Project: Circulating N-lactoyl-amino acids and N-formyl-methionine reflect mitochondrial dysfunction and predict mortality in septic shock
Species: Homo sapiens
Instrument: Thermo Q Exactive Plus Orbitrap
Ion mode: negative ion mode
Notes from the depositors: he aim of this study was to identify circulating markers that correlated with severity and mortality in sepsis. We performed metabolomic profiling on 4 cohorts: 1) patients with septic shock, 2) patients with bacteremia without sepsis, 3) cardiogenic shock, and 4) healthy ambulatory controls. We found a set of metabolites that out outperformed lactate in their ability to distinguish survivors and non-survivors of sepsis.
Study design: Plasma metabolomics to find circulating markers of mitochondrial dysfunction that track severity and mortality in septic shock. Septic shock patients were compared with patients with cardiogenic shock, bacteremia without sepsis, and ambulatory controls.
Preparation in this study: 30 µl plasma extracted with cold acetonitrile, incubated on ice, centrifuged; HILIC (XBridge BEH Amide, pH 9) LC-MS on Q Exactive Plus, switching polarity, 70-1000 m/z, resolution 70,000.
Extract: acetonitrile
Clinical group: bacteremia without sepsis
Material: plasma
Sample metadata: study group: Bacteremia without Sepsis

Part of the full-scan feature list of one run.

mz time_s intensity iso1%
220.063 264 5.5e4 -
106.655 264 5.3e4 -
269.140 264 4.6e4 -
300.039 264 4.2e4 -
300.986 264 4.0e4 -
132.868 264 3.6e4 -
156.067 264 3.6e4 -
318.000 264 3.4e4 -
236.971 264 3.0e4 -
158.082 265 7.3e5 8
73.030 265 4.9e5 -
261.029 265 2.4e5 -
925.900 265 7.8e4 -
914.877 265 7.6e4 -
138.023 265 5.3e4 -
797.829 266 5.1e5 20
212.090 266 2.8e5 -
225.113 266 1.5e5 -
219.078 266 8.6e4 -
128.072 267 8.0e5 6
833.806 267 2.9e5 21
859.832 267 2.2e5 25
212.023 267 8.8e4 -
172.062 267 8.5e4 -
170.080 267 7.9e4 -
233.026 267 7.4e4 -
197.049 267 5.5e4 -
195.063 267 5.4e4 -
174.077 267 4.7e4 -
939.853 267 4.3e4 -
309.086 267 3.4e4 -
849.780 267 3.1e4 -
936.916 269 8.1e5 26
879.832 269 8.9e4 -
300.084 269 7.5e4 -
963.813 269 5.7e4 -
240.975 269 4.0e4 -
257.140 269 3.9e4 -
265.019 269 3.8e4 -
430.072 269 3.8e4 -
118.005 269 3.3e4 -
146.082 269 3.2e4 -
381.152 270 7.2e5 16
98.025 270 5.0e5 -
152.996 270 3.9e5 -
182.044 270 1.1e5 -
242.065 270 8.0e4 -
282.156 270 5.8e4 -
181.037 270 5.2e4 -
428.092 270 5.1e4 -
406.045 270 4.8e4 -
404.048 270 4.4e4 -
567.180 270 4.2e4 -
135.971 270 3.0e4 -
262.955 270 2.9e4 -
260.023 271 7.6e5 -
133.051 271 6.0e5 -
311.116 271 5.0e5 -
211.082 271 4.0e5 -
282.005 271 2.4e5 -
165.077 271 1.6e5 -
246.981 271 1.3e5 -
252.089 271 1.1e5 -
204.971 271 8.8e4 -
194.067 271 8.7e4 -
92.928 271 8.6e4 -
309.100 271 8.3e4 -
280.104 271 6.5e4 -
201.054 271 5.8e4 -
249.079 271 5.5e4 -
194.906 271 5.1e4 -
364.009 271 4.4e4 -
328.984 271 4.4e4 -
243.099 271 4.3e4 -
286.974 271 3.8e4 -
262.019 271 3.7e4 -
337.125 272 4.8e5 -
82.954 272 4.6e5 -
283.078 272 3.7e5 -
300.112 272 3.6e5 11
116.929 272 3.2e5 -
138.017 272 3.0e5 -
99.007 272 2.9e5 -
181.009 272 2.7e5 -
198.038 272 2.5e5 -
116.972 272 2.1e5 -
268.104 272 2.0e5 -
220.083 272 1.7e5 -
173.994 272 1.6e5 -
285.062 272 1.5e5 -
84.951 272 1.5e5 -
102.056 272 1.4e5 -
924.898 272 1.1e5 -
310.119 272 1.1e5 -
137.036 272 1.0e5 -
233.057 272 6.6e4 -
118.970 272 6.0e4 -
126.056 272 5.8e4 -
263.013 272 5.7e4 -
304.044 272 5.7e4 -
380.137 272 5.6e4 -
100.077 272 5.6e4 -
305.023 272 5.0e4 -
394.135 272 4.8e4 -
94.925 272 4.7e4 -
196.073 272 4.6e4 -
141.011 272 4.3e4 -
215.129 272 4.1e4 -
222.937 272 3.8e4 -
157.037 272 3.4e4 -
200.042 272 3.3e4 -
279.089 273 8.4e5 10
73.030 273 5.0e5 -
222.135 273 4.0e5 -
150.039 273 3.0e5 -
120.996 273 2.5e5 -
278.093 273 2.3e5 -
230.047 273 1.9e5 -
223.020 273 1.6e5 -
188.036 273 1.2e5 -
342.086 273 1.1e5 -
285.094 273 9.5e4 -
201.038 273 7.8e4 -
206.002 273 7.4e4 -
384.103 273 6.8e4 -
187.109 273 6.5e4 -
319.077 273 6.0e4 -
176.994 273 6.0e4 -
155.046 273 4.9e4 -
271.104 273 4.4e4 -
258.075 275 8.4e5 8
365.120 275 6.2e5 -
102.020 275 6.0e5 -
340.125 275 5.9e5 15
159.030 275 5.4e5 -
342.141 275 3.4e5 -
367.136 275 3.3e5 -
97.041 275 2.6e5 -
247.063 275 2.0e5 -
146.046 275 2.0e5 -
194.046 275 1.3e5 -
296.099 275 1.1e5 -
339.141 275 1.0e5 -
304.084 275 7.2e4 -
106.041 275 7.0e4 -
145.025 275 5.4e4 -
299.098 275 5.1e4 -
363.124 275 3.8e4 -
282.119 275 3.4e4 -
277.074 275 3.3e4 -
222.098 276 6.9e5 9
369.134 276 5.8e5 18
82.030 276 4.7e5 -
362.084 276 3.4e5 11
371.149 276 2.8e5 18
223.009 276 1.6e5 -
372.097 276 1.4e5 -
132.996 276 1.1e5 -
302.661 276 9.2e4 -
132.030 276 7.0e4 -
311.061 276 6.7e4 -
318.996 276 6.6e4 -
265.056 276 4.7e4 -
119.045 276 3.6e4 -
300.040 276 3.3e4 -
434.021 277 4.9e5 17
437.034 277 3.4e5 20
100.041 277 2.7e5 -
368.049 277 2.0e5 -
147.066 277 1.9e5 -
255.035 277 1.8e5 -
157.025 277 1.7e5 -
811.046 277 1.3e5 38
255.087 277 1.3e5 -
211.001 277 1.3e5 -
259.013 277 1.1e5 -
113.036 277 1.1e5 -
874.154 277 8.0e4 -
451.987 277 7.8e4 -
476.032 277 7.2e4 -
122.025 277 6.6e4 -
177.058 277 4.7e4 -
324.058 277 4.5e4 -
98.007 277 3.5e4 -
539.139 278 8.3e5 23
412.039 278 7.1e5 15
416.011 278 6.0e5 16
94.981 278 2.7e5 -
163.061 278 2.6e5 -
328.107 278 2.6e5 23
410.060 278 2.4e5 -
316.051 278 2.2e5 -
430.005 278 2.0e5 -
212.002 278 1.9e5 -
319.020 278 1.9e5 -
789.065 278 1.5e5 38
156.053 278 1.4e5 -
892.926 278 1.4e5 -
124.023 278 1.4e5 -
195.034 278 1.1e5 -
